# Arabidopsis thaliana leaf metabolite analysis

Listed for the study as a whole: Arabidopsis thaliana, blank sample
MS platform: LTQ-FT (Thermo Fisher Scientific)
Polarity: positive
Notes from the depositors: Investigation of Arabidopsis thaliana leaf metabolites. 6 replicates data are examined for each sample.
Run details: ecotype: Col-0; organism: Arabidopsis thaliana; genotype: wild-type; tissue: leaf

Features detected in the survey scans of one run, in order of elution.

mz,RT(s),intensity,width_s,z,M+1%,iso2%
1142.659,275,8.6e3,17,-,-,-
311.995,276,2.4e4,17,-,-,-
267.951,276,2.3e4,12,-,-,-
265.954,276,2.1e4,14,-,-,-
1121.673,276,9.0e3,13,-,-,-
235.181,276,7.4e3,8,-,-,-
265.954,280,1.9e4,4,-,-,-
810.869,281,6.3e3,10,-,-,-
224.945,282,8.4e3,15,-,-,-
609.232,282,4.5e3,10,-,-,-
553.931,283,1.8e4,26,-,-,-
1118.722,283,7.8e3,21,-,-,-
1120.671,284,1.4e4,17,2,96,-
235.181,285,6.7e3,8,-,-,-
819.416,285,6.5e3,8,-,-,-
309.993,285,4.7e3,6,-,-,-
308.002,286,3.7e4,7,1,30,-
680.350,287,7.3e3,6,-,-,-
1142.660,288,9.2e3,6,-,-,-
265.954,289,2.3e4,14,-,-,-
812.423,289,1.2e4,10,-,-,-
626.346,289,9.5e3,6,-,-,-
269.948,289,6.9e3,4,-,-,-
570.326,290,1.5e4,11,-,-,-
609.306,290,1.3e4,4,-,-,-
625.277,291,1.2e4,23,-,-,-
610.251,293,7.9e3,6,-,-,-
810.864,293,5.6e3,8,-,-,-
212.852,305,1.5e4,5,-,-,-
684.631,306,2.1e4,7,-,-,-
600.669,306,1.4e4,4,-,-,-
342.819,307,3.6e4,5,-,-,-
394.790,307,2.5e4,6,-,-,-
516.708,307,2.5e4,6,-,-,-
296.813,307,2.1e4,10,-,-,-
686.628,307,1.3e4,5,-,-,-
432.746,308,3.3e4,8,-,-,-
206.886,308,2.2e4,10,-,-,-
466.734,308,2.2e4,6,-,-,-
768.592,308,2.0e4,5,-,-,-
382.773,308,1.7e4,5,-,-,-
380.778,308,1.3e4,6,-,-,-
632.659,309,2.4e4,9,-,-,-
800.583,309,2.3e4,5,-,-,-
548.698,309,1.8e4,6,-,-,-
634.658,309,1.5e4,4,-,-,-
464.736,310,4.2e4,9,-,-,-
594.703,310,1.9e4,5,-,-,-
802.580,310,1.8e4,6,-,-,-
626.693,310,2.9e4,5,-,-,-
460.768,310,2.9e4,7,-,-,-
716.621,310,2.0e4,5,-,-,-
206.886,311,3.6e4,7,-,-,-
376.807,311,2.7e4,5,-,-,-
292.846,312,4.4e4,6,-,-,-
544.730,312,2.9e4,5,-,-,-
860.519,312,2.0e4,6,-,-,-
287.164,312,8.7e3,8,-,-,-
280.819,313,4.3e4,5,-,-,-
290.844,313,1.2e4,5,-,-,-
222.029,318,3.7e4,5,-,-,-
235.181,318,3.1e4,3,-,-,-
296.066,320,4.2e4,4,-,-,-
235.181,321,3.8e4,5,-,-,-
249.206,321,2.7e4,9,-,-,-
258.110,322,2.7e4,4,-,-,-
378.035,323,2.9e4,5,-,-,-
953.424,323,1.7e4,7,-,-,-
643.588,324,2.1e4,15,-,-,-
1141.661,324,1.4e4,5,-,-,-
543.132,327,8.3e3,4,-,-,-
378.039,328,6.9e3,10,-,-,-
236.184,329,1.2e4,7,-,-,-
376.038,330,4.5e4,16,-,-,-
309.998,330,4.3e4,9,-,-,-
408.090,330,1.2e4,7,-,-,-
939.869,330,7.3e3,13,-,-,-
490.176,332,3.5e4,12,-,-,-
394.111,332,2.3e4,11,-,-,-
396.259,332,1.6e4,8,-,-,-
504.156,332,1.2e4,6,-,-,-
249.206,334,2.8e4,17,-,-,-
309.998,335,4.4e4,8,-,-,-
308.001,335,4.1e4,20,-,-,-
811.418,335,1.8e4,13,-,-,-
311.995,335,1.6e4,6,-,-,-
380.032,335,1.4e4,15,-,-,-
308.003,335,8.5e3,24,-,-,-
376.042,336,5.1e3,7,-,-,-
325.113,338,1.4e4,5,-,-,-
937.862,339,2.4e4,38,1,77,-
1140.654,340,3.8e4,22,1,34,-
607.265,340,8.1e3,20,-,-,-
1236.767,341,3.5e4,4,1,61,-
353.084,343,7.8e3,7,-,-,-
309.998,344,1.6e4,10,-,-,-
332.156,345,7.1e3,6,-,-,-
249.206,346,2.9e4,14,1,16,-
311.995,346,6.2e3,8,-,-,-
1126.687,346,5.3e3,17,-,-,-
236.185,346,4.9e3,8,-,-,-
207.159,347,4.9e3,5,-,-,-
272.134,350,8.9e3,6,-,-,-
378.038,350,5.4e3,8,-,-,-
293.063,351,2.6e4,6,-,-,-
746.328,351,2.3e4,6,1,36,-
1125.684,351,1.8e4,16,-,-,-
272.134,351,1.0e4,5,-,-,-
277.089,351,1.0e4,7,-,-,-
816.984,351,7.3e3,11,-,-,-
814.988,355,5.4e3,8,-,-,-
249.206,356,2.7e4,12,-,-,-
458.187,357,1.5e4,5,-,-,-
236.184,357,1.3e4,27,-,-,-
739.159,359,1.6e4,8,-,-,-
543.132,360,3.8e4,7,-,-,-
527.158,360,1.9e4,6,-,-,-
504.192,361,1.6e4,5,-,-,-
325.113,362,3.6e4,6,-,-,-
702.266,362,2.0e4,4,-,-,-
786.182,362,3.3e4,9,1,32,-
707.221,362,2.3e4,8,-,-,-
953.447,363,1.3e4,6,-,-,-
309.004,363,5.7e3,6,-,-,-
1027.381,364,1.2e4,6,-,-,-
427.076,365,1.0e4,6,-,-,-
1141.656,367,1.2e4,4,-,-,-
1139.652,368,4.5e4,14,-,-,-
236.184,368,1.4e4,12,-,-,-
376.042,368,7.0e3,7,-,-,-
249.206,370,2.7e4,26,-,-,-
610.284,373,3.6e4,21,1,21,-
811.918,373,1.1e4,19,-,-,-
811.418,374,2.4e4,11,-,-,-
263.016,374,1.1e4,11,-,-,-
560.079,375,4.1e4,6,-,-,-
379.038,375,5.8e3,6,-,-,-
428.037,375,3.8e4,9,-,-,-
244.093,376,2.1e4,7,-,-,-
236.185,378,8.0e3,7,-,-,-
1118.723,379,1.9e4,6,1,59,-
380.032,379,1.7e4,10,-,-,-
377.041,379,1.1e4,10,-,-,-
249.208,379,7.5e3,17,-,-,-
236.184,380,2.3e4,9,-,-,-
378.038,381,9.4e3,10,-,-,-
1181.134,383,2.9e4,4,-,-,-
348.070,384,3.7e4,4,-,-,-
585.109,384,2.9e4,4,-,-,-
567.135,385,3.7e4,4,-,-,-
1046.330,386,4.3e4,9,1,67,-
913.064,386,3.3e4,6,-,-,-
460.038,387,4.2e4,9,-,-,-
613.159,388,2.9e4,9,-,-,-
311.995,389,2.5e4,15,-,-,-
1101.644,389,8.0e3,6,-,-,-
476.002,390,9.4e3,6,-,-,-
607.265,394,5.9e3,4,-,-,-
380.032,395,2.6e4,39,-,-,-
306.997,395,1.4e4,8,-,-,-
1146.752,396,1.1e4,17,-,-,-
311.995,396,2.4e4,24,-,-,-
376.042,396,1.0e4,6,-,-,-
378.028,396,6.3e3,4,-,-,-
307.083,397,2.3e4,6,-,-,-
609.264,400,7.2e3,22,-,-,-
1123.623,401,9.4e3,11,-,-,-
321.962,403,1.3e4,15,-,-,-
307.996,405,7.0e3,14,-,-,-
236.184,406,2.4e4,27,-,-,-
441.019,406,1.1e4,15,-,-,-
348.024,407,1.1e4,23,-,-,-
309.004,407,8.9e3,19,-,-,-
811.919,408,1.5e4,6,-,-,-
308.003,412,1.0e4,6,-,-,-
377.041,413,1.7e4,7,-,-,-
249.206,414,2.4e4,11,-,-,-
810.385,417,5.4e3,10,-,-,-
607.265,419,6.8e3,12,-,-,-
249.206,420,2.5e4,12,-,-,-
953.442,423,1.5e4,6,-,-,-
306.997,423,1.5e4,51,-,-,-
1123.623,423,9.3e3,20,-,-,-
1141.656,424,9.3e3,22,-,-,-
376.031,424,6.5e3,17,-,-,-
1146.752,428,1.1e4,11,-,-,-
611.287,428,7.2e3,9,-,-,-
307.996,429,5.1e3,9,-,-,-
235.182,430,2.5e4,5,-,-,-
309.004,430,1.1e4,22,-,-,-
810.388,430,7.9e3,9,-,-,-
249.206,432,2.3e4,6,-,-,-
236.185,434,2.0e4,9,-,-,-
378.038,434,9.0e3,9,-,-,-
310.001,437,9.9e3,13,-,-,-
1141.658,438,1.0e4,12,-,-,-
348.024,439,8.3e3,22,-,-,-
609.263,440,7.9e3,26,-,-,-
249.206,441,2.0e4,10,-,-,-
376.031,441,3.5e3,7,-,-,-
